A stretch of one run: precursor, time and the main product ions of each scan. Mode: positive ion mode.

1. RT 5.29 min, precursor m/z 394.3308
strong (>30%): 394.329
weak (<5%): 89.061 149.025 150.028 168.040 182.781 287.203 332.338 349.238 355.193

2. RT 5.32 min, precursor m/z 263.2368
strong (>30%): 81.070 95.086 109.101 245.226 263.241
medium (5-30%): 83.086 93.070 105.070 107.086 119.087 121.101 123.117 133.101 135.117 147.119 149.132 161.132 246.230

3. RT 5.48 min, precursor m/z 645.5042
strong (>30%): 345.237
medium (5-30%): 299.195 343.222 344.225 345.202 346.240
weak (<5%): 89.060 90.977

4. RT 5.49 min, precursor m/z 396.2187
strong (>30%): 335.166 337.182 355.193
medium (5-30%): 121.065 165.093 309.151 327.167 333.150 336.176 338.185 353.177 356.196
weak (<5%): 89.061 189.008 271.158 307.142 339.192 373.198

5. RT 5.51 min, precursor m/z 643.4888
strong (>30%): 343.221 345.237
medium (5-30%): 89.060 133.086 299.195 344.225 345.202
weak (<5%): 85.102 87.045 90.978 102.069 177.114 343.164

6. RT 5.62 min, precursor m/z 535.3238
strong (>30%): 535.323
weak (<5%): 82.052 208.045 275.088 299.064 409.184 449.222 467.847

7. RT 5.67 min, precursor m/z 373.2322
strong (>30%): 90.977 327.227
medium (5-30%): 328.230 373.232
weak (<5%): 329.243

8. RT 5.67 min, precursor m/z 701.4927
strong (>30%): 90.977 327.227 373.232
medium (5-30%): 328.230 374.236
weak (<5%): 89.060 133.086 351.252

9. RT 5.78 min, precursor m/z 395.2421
strong (>30%): 229.159 349.234 379.262 395.242
medium (5-30%): 85.076 89.061 95.087 109.103 111.082 244.186 257.194 283.136 303.233 323.205 339.201 340.209 350.243 381.246

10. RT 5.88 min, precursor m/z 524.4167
strong (>30%): 89.060 133.088
medium (5-30%): 85.077 85.103 97.103 110.073 164.036 177.114 224.883 272.072 283.180 382.341 460.793 479.401 480.403 495.773 495.839 524.423

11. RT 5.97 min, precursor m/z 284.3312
strong (>30%): 233.904 238.881 240.236 261.047 261.900
medium (5-30%): 83.087 85.102 88.077 95.087 103.077 110.073 116.108 116.973 121.103 241.238 243.137 243.175 253.089

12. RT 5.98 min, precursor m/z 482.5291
strong (>30%): 482.529
medium (5-30%): 101.072 254.288 464.528
weak (<5%): 85.077 85.102 87.093 89.061 454.926 465.531

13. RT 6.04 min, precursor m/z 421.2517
strong (>30%): 357.208 358.212 375.225
medium (5-30%): 89.061 149.025 173.013 174.992 189.008 335.167 337.182 339.202 353.180 355.193 359.216 376.225 377.226
weak (<5%): 203.024 341.203

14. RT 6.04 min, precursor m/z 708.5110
strong (>30%): 439.203 495.265 496.268 551.327 607.390 663.452
medium (5-30%): 327.077 383.140 384.143 440.206 497.271 552.331 608.393 664.456 665.460
weak (<5%): 495.198 553.336 609.398

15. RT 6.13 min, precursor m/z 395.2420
strong (>30%): 349.234 395.240
medium (5-30%): 110.072 303.234 350.241
weak (<5%): 82.919 85.077 87.093 97.103 112.088 114.904 124.829 126.150 137.847 173.011 189.007 331.184 333.178

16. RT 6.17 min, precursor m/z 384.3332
strong (>30%): 384.329
medium (5-30%): 81.071 83.087 92.054 97.103 109.102 123.118 338.341 339.350 367.357 368.363
weak (<5%): 95.087 112.088 123.109 128.109 174.021 303.309 321.319

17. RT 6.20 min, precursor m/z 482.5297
strong (>30%): 482.529
medium (5-30%): 85.077 89.061 464.529
weak (<5%): 81.071 85.103 87.093 97.078 101.072 345.281 441.306

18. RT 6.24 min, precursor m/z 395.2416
strong (>30%): 349.241 395.241
medium (5-30%): 91.928 95.050 95.087 331.186 349.196 355.198
weak (<5%): 85.077 115.027

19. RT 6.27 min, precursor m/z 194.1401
strong (>30%): 83.061 85.076 97.076 109.076 110.071 111.092 112.087 136.087 149.082 151.100 152.118 153.113 177.113 194.143
medium (5-30%): 95.061 124.087 138.102 150.102

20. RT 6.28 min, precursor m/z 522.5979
strong (>30%): 522.597
medium (5-30%): 495.833
weak (<5%): 85.077 89.061 168.923 268.129 270.320 281.122 283.875 346.871 381.850 388.269

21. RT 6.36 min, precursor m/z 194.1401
strong (>30%): 83.061 85.076 95.061 97.076 109.076 110.072 111.092 112.087 136.087 138.102 149.082 150.102 151.097 152.120 153.113 177.113 194.143
medium (5-30%): 123.066

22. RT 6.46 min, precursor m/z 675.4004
strong (>30%): 226.899
medium (5-30%): 98.984 146.933
weak (<5%): 226.878 228.899

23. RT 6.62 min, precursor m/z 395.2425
strong (>30%): 349.240 395.240
medium (5-30%): 85.077 87.093 94.871 101.072 113.053 349.195 350.242
weak (<5%): 144.034

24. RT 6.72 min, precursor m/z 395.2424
strong (>30%): 349.242 395.241
medium (5-30%): 303.235 350.243
weak (<5%): 84.975 112.088 138.011 168.002

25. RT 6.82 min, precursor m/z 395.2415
strong (>30%): 349.234 395.241
medium (5-30%): 303.235 331.181 349.198 350.243
weak (<5%): 85.077 112.088 129.170 271.781 355.981

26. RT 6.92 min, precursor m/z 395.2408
strong (>30%): 349.234 395.241
medium (5-30%): 303.233
weak (<5%): 85.077 150.093 150.971 206.120 232.737 284.282 331.180

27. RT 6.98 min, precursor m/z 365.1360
strong (>30%): 365.134
medium (5-30%): 87.947 110.072 151.100 151.113 184.891 303.236
weak (<5%): 135.998 161.100

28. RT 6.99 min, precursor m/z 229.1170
strong (>30%): 147.068 187.098 188.108
medium (5-30%): 81.046 106.040 107.062 110.073 120.057 122.073 147.080 148.075 148.089 149.072 149.084 161.082 188.094 189.113 190.109

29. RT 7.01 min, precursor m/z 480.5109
strong (>30%): 256.263
medium (5-30%): 85.102 88.077 89.061 228.235 284.298 433.750

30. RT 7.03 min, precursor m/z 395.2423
strong (>30%): 349.234 395.241
medium (5-30%): 90.978 158.966 206.120 303.232 350.243
weak (<5%): 110.073 229.159 311.004 333.704 379.196

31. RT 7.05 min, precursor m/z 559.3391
strong (>30%): 222.964 279.027
medium (5-30%): 127.023 128.925 183.086 204.954 223.970 278.999 280.030 281.028 335.089
weak (<5%): 95.050 149.097 188.978 224.963

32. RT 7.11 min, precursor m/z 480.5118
strong (>30%): 88.077 228.235 256.263
medium (5-30%): 85.102 90.978 102.093 107.968 196.928 257.270 275.247 284.298 322.669 330.761 464.525

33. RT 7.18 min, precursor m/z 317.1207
strong (>30%): 317.120
medium (5-30%): 80.949
weak (<5%): 82.946 90.978 95.014 99.093 110.072 110.953 150.064 175.100 251.801 301.184

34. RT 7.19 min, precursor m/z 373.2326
strong (>30%): 90.978 327.227
medium (5-30%): 328.235 373.238
weak (<5%): 135.928

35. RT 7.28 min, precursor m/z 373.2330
strong (>30%): 90.977 327.227
medium (5-30%): 327.193 328.237 373.238
weak (<5%): 76.895 113.097 132.889 255.064 272.851

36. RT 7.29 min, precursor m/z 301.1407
strong (>30%): 240.232
medium (5-30%): 80.949 90.978 95.062 97.078 112.088 122.073 124.089 131.073 136.088 137.891 151.100 193.158 241.238

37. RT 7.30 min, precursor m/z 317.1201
strong (>30%): 317.120
medium (5-30%): 80.948 82.946 90.978
weak (<5%): 85.084 112.089 136.088 149.061 150.065 250.237

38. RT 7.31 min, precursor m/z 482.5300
strong (>30%): 482.529
medium (5-30%): 254.288 464.529
weak (<5%): 81.083 83.087 85.102 258.281 264.323 282.318

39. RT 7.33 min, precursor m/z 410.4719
strong (>30%): 410.471
medium (5-30%): 107.968 343.221
weak (<5%): 79.060 80.949 85.102 90.978 228.146 329.045

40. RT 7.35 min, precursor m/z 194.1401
strong (>30%): 85.076 97.076 109.076 110.072 111.092 112.087 124.087 135.044 136.087 138.102 152.118 153.113 177.113 194.143
medium (5-30%): 83.061 149.084 150.103 151.100

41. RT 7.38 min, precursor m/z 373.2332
strong (>30%): 90.977 327.227 328.231
medium (5-30%): 373.237
weak (<5%): 140.082 233.024 313.859

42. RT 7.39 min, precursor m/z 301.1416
strong (>30%): 240.232 301.145
medium (5-30%): 80.949 109.077 110.072 112.089 124.089 136.089 178.110 241.239
weak (<5%): 76.950 163.099

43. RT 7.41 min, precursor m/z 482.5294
strong (>30%): 482.528
medium (5-30%): 254.288 464.523
weak (<5%): 85.077 85.102 111.119 255.289 282.319 463.891 465.527

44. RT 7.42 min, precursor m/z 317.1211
strong (>30%): 317.120
medium (5-30%): 80.948 82.946 90.978
weak (<5%): 82.942 102.025 105.034 110.072 138.929 273.029

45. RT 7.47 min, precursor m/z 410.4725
strong (>30%): 410.472
medium (5-30%): 107.968 343.223
weak (<5%): 80.949 87.891 90.978 95.087 207.084 344.228

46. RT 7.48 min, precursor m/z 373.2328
strong (>30%): 90.977 327.227
medium (5-30%): 328.230 373.236
weak (<5%): 75.938

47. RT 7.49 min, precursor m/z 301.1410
strong (>30%): 240.232 301.145
medium (5-30%): 80.949 98.095 110.073 241.238 249.297 261.188 285.185
weak (<5%): 142.889

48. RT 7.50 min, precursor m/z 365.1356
strong (>30%): 365.135
medium (5-30%): 90.978 162.999 184.891
weak (<5%): 147.027 236.943 254.105

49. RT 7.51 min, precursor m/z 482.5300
strong (>30%): 482.529
medium (5-30%): 254.288 464.528
weak (<5%): 80.949 85.102 90.978 91.128 101.072 135.948 141.019 226.255 248.901 258.281 390.929 396.179 465.530

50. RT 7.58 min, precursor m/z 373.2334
strong (>30%): 90.977 327.227 328.231
medium (5-30%): 327.194 373.235
weak (<5%): 80.949 163.000

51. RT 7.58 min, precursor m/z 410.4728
strong (>30%): 410.472
medium (5-30%): 107.967 343.221
weak (<5%): 85.077 101.041 107.100 109.102 390.343

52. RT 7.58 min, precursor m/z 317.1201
strong (>30%): 317.120
medium (5-30%): 80.948 82.946 90.978
weak (<5%): 109.078 110.072 112.088 124.088 139.076 149.060 151.099 152.012 154.075 205.147 258.114

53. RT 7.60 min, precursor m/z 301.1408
strong (>30%): 240.232
medium (5-30%): 76.992 85.077 90.978 97.077 109.077 110.072 111.093 112.088 123.093 136.088 139.075 177.114 192.128 195.233 241.240 288.359

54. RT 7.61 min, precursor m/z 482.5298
strong (>30%): 482.529
medium (5-30%): 254.289 464.525
weak (<5%): 85.102 101.072 146.847 149.099 181.133 197.812 226.253 282.319 391.700

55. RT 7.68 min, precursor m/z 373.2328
strong (>30%): 90.977 327.226
medium (5-30%): 328.231 373.236
weak (<5%): 80.949 173.162 200.130 327.191 328.201

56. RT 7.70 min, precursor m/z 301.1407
strong (>30%): 240.232
medium (5-30%): 80.949 83.061 97.078 107.968 110.072 112.088 134.073 189.114 202.110 241.238 261.076 283.170
weak (<5%): 87.960 90.978 137.084 209.760 214.983

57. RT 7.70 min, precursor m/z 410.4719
strong (>30%): 410.472
medium (5-30%): 107.968 343.222
weak (<5%): 80.949 85.103 90.978 103.059 119.927 125.927 186.223 216.924 344.228 348.670

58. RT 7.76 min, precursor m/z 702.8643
strong (>30%): 90.977 158.964 226.951
medium (5-30%): 294.938 362.926 430.913
weak (<5%): 227.955

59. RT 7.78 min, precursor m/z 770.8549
strong (>30%): 90.978 158.964 226.951
medium (5-30%): 294.943 362.926 430.914
weak (<5%): 80.949 216.925 226.930 227.958 296.870

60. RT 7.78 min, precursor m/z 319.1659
strong (>30%): 184.889 319.166
medium (5-30%): 252.876
weak (<5%): 82.946 90.977 149.073 182.897 184.866 213.114 237.116 278.145

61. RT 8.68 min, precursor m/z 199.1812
strong (>30%): 100.076 128.952 135.945 140.047 146.961 158.963 199.181
medium (5-30%): 88.970 95.051 107.952 125.004 125.961 153.958 155.977 159.971 176.984 177.956 194.944

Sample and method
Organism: Homo sapiens
Instrument: Q Exactive
Study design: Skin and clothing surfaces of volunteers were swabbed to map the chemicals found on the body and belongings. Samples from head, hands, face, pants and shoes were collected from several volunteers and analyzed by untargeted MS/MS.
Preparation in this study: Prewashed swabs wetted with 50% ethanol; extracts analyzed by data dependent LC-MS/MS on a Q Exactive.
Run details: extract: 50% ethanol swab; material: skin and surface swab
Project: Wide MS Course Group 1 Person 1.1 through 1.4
